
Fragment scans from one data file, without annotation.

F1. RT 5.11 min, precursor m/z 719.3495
55.0177 : 12; 59.0125 : 100; 71.0126 : 77; 73.0281 : 9; 85.0280 : 50; 268.9884 : 7; 304.2769 : 9

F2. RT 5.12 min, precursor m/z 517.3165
58.0255 : 3; 326.3501 : 3; 499.3014 : 3; 517.3165 : 100

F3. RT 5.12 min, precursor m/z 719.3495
55.0177 : 14; 59.0124 : 84; 71.0124 : 100; 73.0280 : 17; 83.0123 : 35; 85.0279 : 43; 89.0230 : 35; 101.0228 : 60; 106.8460 : 10; 113.0230 : 58; 164.0828 : 36; 188.9749 : 11; 301.2164 : 10; 304.2940 : 13; 344.8405 : 8

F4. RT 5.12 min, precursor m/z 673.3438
59.0125 : 80; 71.0125 : 100; 85.0281 : 44; 202.9168 : 22; 311.0084 : 21; 346.0631 : 23; 394.7216 : 21

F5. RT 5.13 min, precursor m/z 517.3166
71.0487 : 10; 75.0074 : 12; 118.0051 : 7; 437.3081 : 15; 438.6954 : 8; 499.3080 : 36; 517.3147 : 100

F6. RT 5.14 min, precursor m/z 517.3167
63.0563 : 3; 91.0833 : 3; 188.2297 : 4; 437.3082 : 3; 499.3048 : 6; 517.3160 : 100

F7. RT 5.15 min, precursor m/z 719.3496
59.0125 : 79; 66.8911 : 19; 71.0124 : 100; 73.0283 : 23; 85.0281 : 38; 101.0233 : 31; 113.0233 : 25; 147.0929 : 24; 220.7914 : 30; 541.5146 : 20

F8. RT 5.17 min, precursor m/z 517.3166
71.0487 : 100; 116.9721 : 73; 147.9891 : 64; 278.1788 : 56; 304.2725 : 67; 304.3049 : 86

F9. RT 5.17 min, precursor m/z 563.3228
60.0764 : 73; 80.0158 : 61; 118.9477 : 69; 172.9468 : 79; 220.7873 : 97; 452.7831 : 100; 474.1839 : 90; 479.0704 : 86; 524.3670 : 80

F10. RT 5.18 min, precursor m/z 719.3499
59.0124 : 61; 71.0125 : 100; 85.8809 : 59; 101.0227 : 78; 160.1486 : 55; 193.1581 : 56; 220.7867 : 77; 285.3387 : 62; 444.0647 : 64; 526.8781 : 67; 582.2634 : 57

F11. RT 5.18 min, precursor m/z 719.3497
54.0618 : 14; 59.0126 : 21; 71.0128 : 23; 215.1811 : 100; 304.2734 : 22; 440.2899 : 14; 497.2086 : 17

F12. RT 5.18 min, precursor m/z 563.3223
77.1052 : 55; 220.7923 : 98; 278.0689 : 65; 437.3056 : 100; 549.4891 : 63

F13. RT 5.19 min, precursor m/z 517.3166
71.0486 : 4; 393.3165 : 2; 419.2959 : 2; 421.2765 : 2; 437.3057 : 100; 455.3162 : 44; 499.3054 : 9; 517.3162 : 66

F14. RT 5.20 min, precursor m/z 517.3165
55.9527 : 8; 71.0490 : 100; 83.0487 : 18; 125.0531 : 9; 175.9118 : 9; 215.1636 : 39; 215.1889 : 27; 263.2738 : 8; 304.2875 : 13; 377.2855 : 15

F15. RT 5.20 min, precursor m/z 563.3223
78.6593 : 81; 81.3906 : 76; 109.3243 : 77; 110.1128 : 100; 141.2318 : 77; 166.6397 : 92; 220.7953 : 96; 279.9448 : 76

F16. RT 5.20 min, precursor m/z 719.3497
59.0320 : 62; 73.0283 : 69; 220.8006 : 100; 242.0870 : 75; 548.6986 : 71; 663.6120 : 75

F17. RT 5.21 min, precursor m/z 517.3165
71.0489 : 24; 83.0489 : 7; 215.1755 : 10; 377.2855 : 15; 393.3167 : 5; 395.2962 : 2; 419.2955 : 8; 421.2762 : 6; 437.3057 : 100; 441.3011 : 6; 455.3171 : 27; 471.3164 : 2; 499.3070 : 9; 517.3181 : 17

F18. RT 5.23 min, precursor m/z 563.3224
71.0489 : 100; 76.0526 : 72; 89.9432 : 82; 119.8526 : 79; 166.0381 : 86; 229.9946 : 84; 416.1795 : 81

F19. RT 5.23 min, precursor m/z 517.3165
71.0488 : 4; 377.2847 : 4; 393.3159 : 2; 419.2968 : 3; 421.2703 : 4; 437.3055 : 100; 455.3165 : 50; 471.3111 : 2; 499.3056 : 6; 517.3169 : 50

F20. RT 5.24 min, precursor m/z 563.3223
112.9502 : 12; 220.7955 : 18; 437.3052 : 100; 442.8778 : 13; 455.3133 : 66; 517.3161 : 96; 523.8533 : 13; 551.2353 : 13

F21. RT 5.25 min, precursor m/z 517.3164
71.0489 : 5; 377.2845 : 3; 393.3145 : 2; 419.2958 : 3; 421.2738 : 3; 437.3055 : 100; 455.3159 : 44; 471.3100 : 2; 499.3085 : 5; 517.3163 : 48

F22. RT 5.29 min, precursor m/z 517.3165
71.0489 : 29; 217.2574 : 4; 220.8035 : 5; 262.0394 : 4; 377.2845 : 21; 393.3195 : 4; 419.2885 : 5; 437.3055 : 100; 455.3153 : 23; 499.3089 : 18; 517.3145 : 31

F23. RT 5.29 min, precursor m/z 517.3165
71.0489 : 56; 74.9264 : 13; 83.0487 : 19; 215.1655 : 32; 215.1908 : 100; 304.2824 : 16; 318.1365 : 16

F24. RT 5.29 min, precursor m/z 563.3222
220.8069 : 100; 389.3531 : 72; 425.7108 : 62; 525.7394 : 61

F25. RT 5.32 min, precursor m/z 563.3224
63.8925 : 99; 89.9229 : 99; 119.1304 : 100; 505.5295 : 99

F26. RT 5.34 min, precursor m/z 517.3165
242.7720 : 4; 304.2892 : 6; 424.9093 : 5; 428.8847 : 5; 437.3066 : 44; 438.2687 : 5; 455.3158 : 21; 517.3171 : 100

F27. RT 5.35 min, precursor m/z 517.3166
53.9839 : 21; 58.0572 : 25; 71.0488 : 25; 79.9610 : 24; 116.9263 : 21; 390.2307 : 23; 395.7588 : 25; 425.9808 : 27; 437.3032 : 45; 464.8386 : 25; 513.5004 : 28; 517.3173 : 100

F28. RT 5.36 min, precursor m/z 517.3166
56.0182 : 6; 96.9168 : 7; 120.8634 : 6; 242.9851 : 7; 304.2872 : 9; 437.3040 : 29; 467.8349 : 7; 502.1389 : 7; 517.3153 : 100

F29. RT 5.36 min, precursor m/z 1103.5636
407.3312 : 3; 455.3522 : 100; 509.3627 : 3; 569.3839 : 18; 587.3945 : 28; 733.4520 : 6

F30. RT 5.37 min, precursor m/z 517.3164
90.9789 : 21; 186.0316 : 20; 304.2823 : 100; 337.7086 : 22; 342.4084 : 24; 437.3087 : 46; 517.3157 : 84

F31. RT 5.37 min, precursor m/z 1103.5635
455.3523 : 100; 509.3622 : 2; 551.3735 : 4; 569.3841 : 30; 587.3947 : 60; 715.4427 : 9; 733.4528 : 74; 749.4478 : 6

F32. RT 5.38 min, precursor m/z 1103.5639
83.0125 : 5; 85.0282 : 23; 85.9995 : 3; 95.0120 : 3; 101.0230 : 4; 113.0235 : 3; 407.3334 : 4; 430.1824 : 3; 455.3523 : 100; 569.3802 : 5; 587.3886 : 10; 1046.8080 : 4

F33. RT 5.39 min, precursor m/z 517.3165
215.0007 : 26; 283.3519 : 23; 292.9977 : 29; 325.0167 : 25; 437.3047 : 35; 517.3165 : 100

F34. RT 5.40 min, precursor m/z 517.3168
100.1002 : 7; 139.0984 : 8; 363.7676 : 10; 368.7313 : 7; 437.3027 : 11; 517.3174 : 100

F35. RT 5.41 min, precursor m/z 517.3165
55.7070 : 74; 86.7252 : 78; 98.2321 : 86; 118.3667 : 93; 129.9936 : 87; 182.1520 : 92; 210.3630 : 100; 220.7969 : 92

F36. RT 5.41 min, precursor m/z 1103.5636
85.0281 : 4; 89.0227 : 3; 101.0229 : 15; 109.0487 : 2; 113.0231 : 5; 275.7450 : 3; 455.3519 : 100; 569.3839 : 22; 587.3943 : 38; 715.4502 : 3; 733.4594 : 22

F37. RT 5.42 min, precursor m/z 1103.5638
85.0282 : 15; 341.2865 : 15; 455.3522 : 100; 474.6869 : 15; 606.8613 : 16; 656.6571 : 14

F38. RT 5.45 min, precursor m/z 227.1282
57.0332 : 2; 57.9650 : 2; 102.9872 : 9; 111.0802 : 41; 113.0593 : 5; 113.0685 : 2; 114.9868 : 4; 130.9824 : 52; 138.0310 : 100; 151.1116 : 36; 158.9772 : 3; 180.0783 : 3; 190.1472 : 3; 195.1018 : 73

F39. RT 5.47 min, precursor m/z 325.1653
59.0125 : 100; 104.8971 : 3; 191.1441 : 6; 195.1024 : 4; 221.1539 : 13; 267.1587 : 4; 293.9528 : 3

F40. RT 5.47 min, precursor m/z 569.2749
51.0445 : 75; 56.9152 : 71; 59.0125 : 77; 220.7951 : 100; 378.1786 : 83; 479.2021 : 96

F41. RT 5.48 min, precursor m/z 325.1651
59.0125 : 100; 78.8898 : 4; 151.1114 : 6; 183.0100 : 4; 213.7758 : 5; 304.2989 : 7

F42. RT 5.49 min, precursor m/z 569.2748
59.0125 : 96; 290.3297 : 100; 455.2241 : 96; 462.3730 : 79

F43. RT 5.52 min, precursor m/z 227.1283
102.9874 : 20; 111.0801 : 19; 114.9869 : 5; 130.9822 : 100; 138.0312 : 33; 151.1118 : 15; 158.9773 : 7; 195.1022 : 27; 207.9995 : 3; 217.1024 : 8

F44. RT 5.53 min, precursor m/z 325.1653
57.0331 : 6; 59.0125 : 29; 63.9697 : 5; 137.0954 : 5; 169.1223 : 100; 183.1009 : 6; 195.1016 : 55; 197.1176 : 44; 199.0960 : 6; 213.1121 : 10; 253.1197 : 4; 263.2014 : 5; 279.1982 : 5; 281.1188 : 8; 281.2112 : 7; 289.1814 : 5; 304.2727 : 5; 307.1895 : 20; 310.0502 : 5

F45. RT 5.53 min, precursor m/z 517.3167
66.0934 : 11; 131.1260 : 14; 160.9520 : 12; 437.3086 : 12; 480.5789 : 12; 517.3164 : 100

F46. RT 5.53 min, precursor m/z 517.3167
59.0125 : 10; 73.9144 : 11; 91.1104 : 11; 111.8981 : 10; 166.0372 : 12; 215.1593 : 100; 304.2957 : 16

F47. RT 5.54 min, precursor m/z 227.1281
80.0103 : 5; 114.9868 : 5; 130.9823 : 100; 151.1115 : 9; 158.9771 : 74; 183.1386 : 7; 195.1012 : 56; 215.1639 : 45

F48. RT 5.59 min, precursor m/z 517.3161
64.9678 : 11; 75.0206 : 11; 215.0034 : 100; 234.0433 : 13; 304.2920 : 16

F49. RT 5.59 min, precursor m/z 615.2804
52.4586 : 44; 106.4294 : 48; 109.8052 : 43; 124.7080 : 48; 128.4709 : 42; 132.2986 : 45; 132.3112 : 52; 220.8124 : 56; 301.1451 : 50; 435.2153 : 100

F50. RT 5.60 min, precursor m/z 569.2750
59.0125 : 6; 299.1653 : 12; 301.1458 : 9; 343.1560 : 2; 435.2167 : 23; 447.2533 : 6; 450.2411 : 5; 465.2641 : 100; 465.3417 : 2; 479.2064 : 24; 507.2762 : 8; 509.2538 : 100; 551.2648 : 25

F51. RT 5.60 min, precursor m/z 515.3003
54.9532 : 73; 59.0125 : 70; 74.9599 : 65; 124.9446 : 67; 167.9596 : 79; 185.1983 : 68; 220.8004 : 100; 402.0462 : 83
